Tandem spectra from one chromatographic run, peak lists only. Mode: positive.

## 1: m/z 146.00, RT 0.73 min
116.0057 100
107.0004 34
87.0447 33
79.0219 22
124.9897 17
115.9842 13
86.0043 11
123.9919 10
134.9202 9
125.0108 8
78.0142 7
81.0177 7
114.9868 6
97.9950 6

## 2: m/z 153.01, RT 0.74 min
79.0220 100
123.0085 58
150.9513 51
109.0113 25
101.0140 11
118.0163 5
141.0162 5
129.9858 4
114.0031 4
78.0140 4
132.0137 4
114.9865 4
123.9919 3
139.0011 3

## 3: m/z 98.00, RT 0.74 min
86.0043 100
76.9990 55
95.0094 23
79.0219 7
87.0047 3

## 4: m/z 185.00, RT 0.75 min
79.0220 100
78.0141 95
124.9918 80
145.9873 75
154.9934 58
123.9917 32
115.9850 30
153.9594 29
114.9866 27
170.9623 26
150.9515 22
168.9619 22
152.9521 21
144.9879 17

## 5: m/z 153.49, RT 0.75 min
79.0219 100
150.9512 58
123.0086 27
130.9821 26
109.0114 13
137.0599 11
101.0140 5
114.9867 4
78.0141 4
123.9920 4
134.9200 4
116.9665 4
141.0164 3
132.0139 3

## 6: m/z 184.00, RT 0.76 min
114.9865 100
144.9880 93
123.9917 70
79.0219 70
150.9512 46
168.9618 41
166.0865 36
139.0074 26
166.0184 23
105.9811 11
134.9200 10
167.9540 6
153.9933 4

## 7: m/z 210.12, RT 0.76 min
86.0970 100
132.1021 70
150.9508 3

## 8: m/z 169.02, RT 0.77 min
139.0166 100
109.0153 50
108.0169 34
131.0073 33
130.0114 28
138.0183 21
100.0102 13
107.0861 12
78.0141 8
129.0131 7
122.0024 6
99.0118 5
150.9511 5
145.9857 4

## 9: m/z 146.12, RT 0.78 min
116.0057 100
107.0004 40
87.0447 16
124.9899 13
79.0219 13
125.0109 9
115.9845 9
134.9200 6
81.0177 5
123.9918 5
78.0141 5
146.1178 4
76.9990 4
114.9863 4

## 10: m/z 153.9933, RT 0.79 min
79.0219 100
130.9821 97
150.9513 55
137.0598 33
116.9665 10
123.0085 6
124.0060 6
81.0177 5
78.0142 5
114.9869 4
112.9715 4
80.0253 4
151.9520 4
123.9917 3

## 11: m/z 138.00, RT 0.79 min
117.0034 100
116.0056 67
108.0169 45
107.9981 37
86.0042 35
107.0004 26
108.9952 21
76.9989 15
87.0021 14
95.0094 9
126.0086 7
99.9899 7
77.9967 7
125.0107 6

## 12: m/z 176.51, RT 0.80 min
116.0056 100
107.0005 61
117.0032 12
146.0071 9
137.0018 9
97.9950 8
107.9981 7
125.0108 5
86.0042 4
76.9989 3

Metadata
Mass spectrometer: Q Exactive
Run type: standard
Method: Q Exactive
Dose: 1 uM
Material: mixture of 137 standard compounds
Study: 137 Standarts QE No Background
Repository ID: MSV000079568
